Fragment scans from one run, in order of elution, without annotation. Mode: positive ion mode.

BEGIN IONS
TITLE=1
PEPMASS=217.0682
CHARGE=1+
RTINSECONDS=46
131.085 1
141.911 1
143.086 1
148.906 1
157.102 1
161.096 2
171.081 2
171.117 2
173.096 1
173.133 2
175.076 2
175.112 2
189.090 3
189.128 2
198.949 1
199.075 2
199.112 3
217.069 100
END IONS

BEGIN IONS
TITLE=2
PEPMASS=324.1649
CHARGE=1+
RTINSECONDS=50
74.060 7
116.070 15
118.086 14
130.086 25
146.081 25
160.096 38
178.107 5
190.107 9
192.122 5
204.086 7
242.101 5
256.117 7
274.128 29
278.124 8
288.144 8
292.139 100
306.154 35
324.167 54
END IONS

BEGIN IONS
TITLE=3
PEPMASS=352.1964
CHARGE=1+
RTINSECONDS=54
85.028 3
97.028 2
115.038 3
118.086 4
132.102 4
142.086 3
160.096 3
162.111 2
174.112 27
188.127 2
192.123 3
216.098 3
306.107 3
334.097 6
334.138 4
334.184 5
335.122 3
352.200 100
END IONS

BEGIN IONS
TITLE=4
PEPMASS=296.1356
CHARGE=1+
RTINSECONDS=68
138.054 17
178.085 17
206.080 19
222.076 19
232.061 21
232.098 18
236.091 18
236.128 16
250.070 28
250.103 44
251.103 23
260.054 17
260.093 15
278.064 37
278.100 100
278.140 40
279.097 31
279.133 18
END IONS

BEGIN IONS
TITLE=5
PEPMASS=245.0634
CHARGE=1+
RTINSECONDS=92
126.012 1
146.081 1
170.081 1
187.057 2
189.091 1
199.074 1
199.112 1
217.099 1
227.107 1
227.145 1
245.063 100
END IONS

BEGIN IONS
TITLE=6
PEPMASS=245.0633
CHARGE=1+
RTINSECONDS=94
126.012 1
146.081 1
187.058 2
217.099 1
245.063 100
END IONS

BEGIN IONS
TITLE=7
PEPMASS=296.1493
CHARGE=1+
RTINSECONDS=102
88.039 7
149.096 1
151.075 2
178.086 2
186.077 1
191.106 2
194.117 1
218.117 2
232.099 1
236.128 10
238.107 10
250.072 1
250.105 1
254.137 2
278.065 2
278.100 4
278.141 2
296.150 100
END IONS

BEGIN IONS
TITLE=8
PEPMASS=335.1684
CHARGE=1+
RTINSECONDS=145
246.112 1
273.123 1
275.102 1
289.118 3
290.102 1
291.133 1
291.170 1
299.102 1
303.097 1
303.133 2
307.129 1
317.113 5
317.149 3
318.102 1
335.164 100
END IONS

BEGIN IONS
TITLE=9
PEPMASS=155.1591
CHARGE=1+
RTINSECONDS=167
91.054 17
92.060 28
121.098 73
155.159 100
END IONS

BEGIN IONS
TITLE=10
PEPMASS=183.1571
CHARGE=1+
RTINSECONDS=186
165.146 100
183.157 8
END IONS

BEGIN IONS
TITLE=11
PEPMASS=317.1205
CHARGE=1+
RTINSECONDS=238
317.121 100
317.153 22
317.189 2
END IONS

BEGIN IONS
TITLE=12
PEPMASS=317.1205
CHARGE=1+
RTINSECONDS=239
158.117 1
317.120 100
END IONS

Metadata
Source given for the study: environmental samples
Acquired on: LTQ Orbitrap Elite
Material: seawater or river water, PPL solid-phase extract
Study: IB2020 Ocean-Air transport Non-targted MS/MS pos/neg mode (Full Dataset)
